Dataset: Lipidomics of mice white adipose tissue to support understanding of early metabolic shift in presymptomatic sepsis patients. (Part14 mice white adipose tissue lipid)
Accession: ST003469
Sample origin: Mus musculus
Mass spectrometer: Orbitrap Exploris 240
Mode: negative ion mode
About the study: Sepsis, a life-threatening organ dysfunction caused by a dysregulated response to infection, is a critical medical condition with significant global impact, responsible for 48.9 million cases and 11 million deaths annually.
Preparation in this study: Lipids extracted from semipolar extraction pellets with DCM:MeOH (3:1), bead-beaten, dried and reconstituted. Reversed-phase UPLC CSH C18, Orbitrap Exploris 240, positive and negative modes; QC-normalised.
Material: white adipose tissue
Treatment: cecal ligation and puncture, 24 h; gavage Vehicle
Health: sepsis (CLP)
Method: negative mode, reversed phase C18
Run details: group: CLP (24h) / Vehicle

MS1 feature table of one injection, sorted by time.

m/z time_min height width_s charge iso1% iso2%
846.011 6.57 2.3e5 3 - - -
831.043 6.59 9.6e5 4 1 58 67
762.508 6.59 7.9e5 6 1 44 -
843.148 6.59 7.4e5 6 1 70 34
834.117 6.59 6.9e5 5 1 58 37
1422.263 6.59 5.9e5 5 1 67 48
835.048 6.59 4.6e5 4 - - -
783.098 6.59 3.4e5 8 - - -
773.144 6.59 3.4e5 6 - - -
227.493 6.59 2.4e5 8 - - -
876.575 6.59 2.3e5 7 - - -
662.109 6.59 2.3e5 8 - - -
869.554 6.59 2.0e5 8 1 85 -
842.147 6.60 8.5e5 7 - - -
841.071 6.60 8.5e5 6 1 77 56
593.072 6.60 5.1e5 7 - - -
896.083 6.60 5.1e5 8 1 75 58
886.053 6.60 4.6e5 6 1 75 72
751.162 6.60 4.6e5 6 - - -
845.083 6.60 4.0e5 6 1 80 -
754.177 6.60 4.0e5 6 - - -
1420.263 6.60 3.6e5 5 1 119 -
766.095 6.60 2.9e5 4 - - -
859.534 6.60 2.8e5 6 - - -
837.052 6.60 2.2e5 6 - - -
838.054 6.60 1.9e5 5 - - -
878.076 6.61 6.6e5 7 - - -
870.046 6.61 5.1e5 6 1 61 -
203.074 6.61 3.9e5 8 - - -
784.099 6.61 2.8e5 4 - - -
801.092 6.61 2.3e5 6 - - -
502.860 6.61 2.0e5 14 - - -
600.117 6.61 1.9e5 6 - - -
832.092 6.62 9.9e5 8 1 29 -
826.100 6.62 7.6e5 7 1 75 -
771.146 6.62 5.4e5 6 1 65 -
661.109 6.62 3.9e5 6 - - -
567.089 6.62 3.5e5 5 - - -
742.155 6.62 2.4e5 5 - - -
857.058 6.62 2.2e5 6 - - -
201.071 6.63 3.6e5 6 - - -
611.132 6.63 2.8e5 6 - - -
434.872 6.63 1.8e5 4 - - -
521.082 6.64 8.6e5 6 1 49 38
642.127 6.64 5.5e5 7 1 50 -
1009.147 6.65 3.1e5 3 - - -
808.537 6.65 1.6e5 5 - - -
800.544 6.66 6.8e5 8 1 39 22
590.197 6.66 4.8e5 4 1 59 87
555.230 6.66 3.1e5 5 - - -
461.115 6.66 1.5e5 3 - - -
492.110 6.66 1.4e5 3 - - -
553.232 6.67 3.2e5 3 - - -
805.104 6.67 2.9e5 5 - - -
624.205 6.67 2.1e5 7 - - -
569.195 6.69 5.1e5 7 1 34 69
440.889 6.69 3.5e5 7 - - -
248.849 6.69 2.0e5 5 - - -
599.228 6.70 4.4e5 6 - - -
544.194 6.70 4.0e5 7 1 32 -
310.931 6.70 2.7e5 11 - - -
508.875 6.70 2.1e5 7 - - -
626.202 6.70 2.0e5 6 - - -
940.575 6.70 1.9e5 4 1 87 81
248.960 6.70 1.9e5 7 - - -
570.846 6.70 1.9e5 13 - - -
954.123 6.70 1.8e5 6 1 91 67
246.852 6.70 1.6e5 6 - - -
215.868 6.72 7.9e5 8 - - -
610.253 6.72 7.7e5 5 1 47 33
590.333 6.72 4.1e5 7 - - -
229.920 6.72 3.5e5 9 - - -
878.215 6.72 3.4e5 16 - - -
339.200 6.72 3.3e5 18 1 23 -
231.917 6.72 2.5e5 7 - - -
554.221 6.72 2.2e5 6 - - -
604.220 6.72 2.1e5 5 1 33 -
953.121 6.72 1.8e5 8 - - -
486.279 6.72 1.7e5 5 1 42 -
877.126 6.72 1.6e5 9 - - -
226.966 6.72 1.4e5 5 - - -
598.229 6.72 1.3e5 5 - - -
248.900 6.72 1.3e5 6 - - -
485.273 6.72 1.3e5 5 - - -
221.025 6.73 1.0e6 16 1 8 -
421.226 6.73 7.2e5 5 1 24 -
225.897 6.73 6.2e5 9 - - -
217.865 6.73 5.6e5 8 - - -
325.184 6.73 5.4e5 8 1 19 -
560.212 6.73 3.9e5 6 1 35 -
420.841 6.73 2.7e5 8 - - -
609.258 6.73 2.2e5 5 - - -
887.671 6.73 2.0e5 5 1 61 -
514.275 6.73 2.0e5 6 - - -
931.678 6.73 2.0e5 5 1 49 -
205.988 6.73 1.9e5 9 - - -
343.994 6.73 1.7e5 14 - - -
767.498 6.73 1.7e5 5 - - -
563.334 6.73 1.6e5 7 1 46 33
320.886 6.73 1.6e5 7 - - -
265.148 6.73 1.5e5 5 - - -
277.184 6.73 1.4e5 7 - - -
235.926 6.74 8.5e5 11 - - -
249.978 6.74 8.0e5 11 1 9 -
239.949 6.74 7.7e5 9 1 5 33
531.350 6.74 4.1e5 5 1 39 -
566.247 6.74 3.4e5 5 1 42 33
297.153 6.74 2.6e5 18 - - -
227.894 6.74 2.5e5 10 - - -
575.357 6.74 1.6e5 6 - - -
530.270 6.74 1.5e5 5 1 41 -
545.346 6.75 2.4e5 5 1 31 -
239.903 6.75 2.2e5 16 - - -
352.853 6.75 1.9e5 10 - - -
620.282 6.75 1.4e5 6 1 38 -
737.536 6.77 4.9e5 9 1 42 39
1013.496 6.78 1.7e5 9 - - -
1075.468 6.78 1.4e5 7 - - -
1007.475 6.78 1.4e5 7 - - -
831.527 6.78 1.3e5 9 - - -
883.540 6.79 2.8e5 8 - - -
764.555 6.79 2.0e5 9 1 46 -
861.545 6.79 1.4e5 7 1 44 101
939.161 6.80 9.5e5 7 1 82 79
892.488 6.80 4.0e5 8 1 67 26
799.527 6.80 2.5e5 8 - - -
805.524 6.80 1.9e5 7 1 36 30
960.475 6.80 1.5e5 9 - - -
877.523 6.81 7.7e5 8 1 43 14
727.107 6.81 5.8e5 6 1 65 55
694.481 6.81 4.5e5 7 1 45 -
945.510 6.81 3.8e5 7 1 57 16
879.214 6.81 2.7e5 15 1 56 32
491.359 6.81 2.5e5 15 1 41 -
1450.134 6.81 1.4e5 6 1 103 48
297.047 6.81 1.3e5 18 - - -
961.481 6.83 1.5e5 9 1 52 37
231.932 6.84 1.6e5 12 - - -
962.079 6.84 1.6e5 6 - - -
976.132 6.84 1.5e5 13 1 96 84
884.544 6.84 1.4e5 8 - - -
1039.508 6.85 2.4e5 8 1 57 -
963.080 6.85 1.6e5 6 1 84 -
522.195 6.85 1.5e5 10 - - -
933.129 6.85 1.3e5 10 1 67 49
977.536 6.86 3.7e5 7 1 52 18
512.166 6.86 2.5e5 11 - - -
918.547 6.87 5.2e5 9 1 54 -
826.560 6.87 4.5e5 9 1 50 -
810.565 6.87 2.8e5 8 1 57 15
986.534 6.87 1.5e5 9 1 62 -
738.507 6.88 7.4e5 7 1 44 12
980.516 6.88 3.1e5 8 1 56 25
834.569 6.88 1.9e5 9 1 44 -
840.531 6.88 1.8e5 7 - - -
931.132 6.89 2.0e5 10 1 78 -
1048.505 6.89 1.7e5 7 1 57 28
784.512 6.89 1.5e5 9 1 63 19
803.104 6.90 6.2e5 10 1 74 65
898.152 6.90 1.8e5 11 1 45 -
929.131 6.90 1.8e5 9 - - -
956.151 6.90 1.7e5 10 - - -
920.555 6.90 1.4e5 8 - - -
957.152 6.91 1.9e5 8 1 80 44
930.132 6.91 1.7e5 9 - - -
966.103 6.91 1.7e5 23 1 90 101
770.512 6.92 6.1e5 8 1 53 22
596.257 6.92 1.5e5 6 1 43 40
1007.148 6.93 4.0e5 12 1 98 90
1038.078 6.93 2.6e5 9 1 90 -
586.229 6.95 3.0e5 6 1 37 66
1028.051 6.95 2.7e5 8 1 85 99
576.200 6.95 2.0e5 6 1 38 98
1011.131 6.95 1.6e5 9 1 60 30
750.529 6.96 7.2e5 8 1 45 12
303.939 6.97 1.5e5 24 1 13 -
205.840 6.98 4.8e5 23 - - -
261.892 6.99 2.7e5 30 - - -
207.837 7.00 4.8e5 23 - - -
209.834 7.00 1.6e5 23 - - -
219.892 7.00 1.4e5 22 - - -
221.889 7.00 1.3e5 23 - - -
341.049 7.02 2.9e5 30 1 16 -
352.853 7.02 2.3e5 3 - - -
313.968 7.02 2.0e5 30 - - -
263.889 7.06 1.8e5 29 - - -
219.845 7.10 8.9e5 31 - - -
572.204 7.10 1.9e5 8 1 34 82
944.562 7.10 1.6e5 9 1 61 21
221.842 7.11 5.5e5 32 - - -
582.233 7.11 2.2e5 7 1 31 54
502.138 7.12 3.1e5 50 - - -
492.109 7.12 2.2e5 21 1 25 -
924.498 7.12 2.1e5 9 1 58 20
1048.439 7.12 1.4e5 9 - - -
308.908 7.12 1.3e5 32 - - -
856.510 7.13 6.5e5 9 1 52 17
979.450 7.13 2.8e5 9 1 56 -
773.581 7.14 3.8e5 9 1 52 16
257.819 7.14 2.1e5 28 - - -
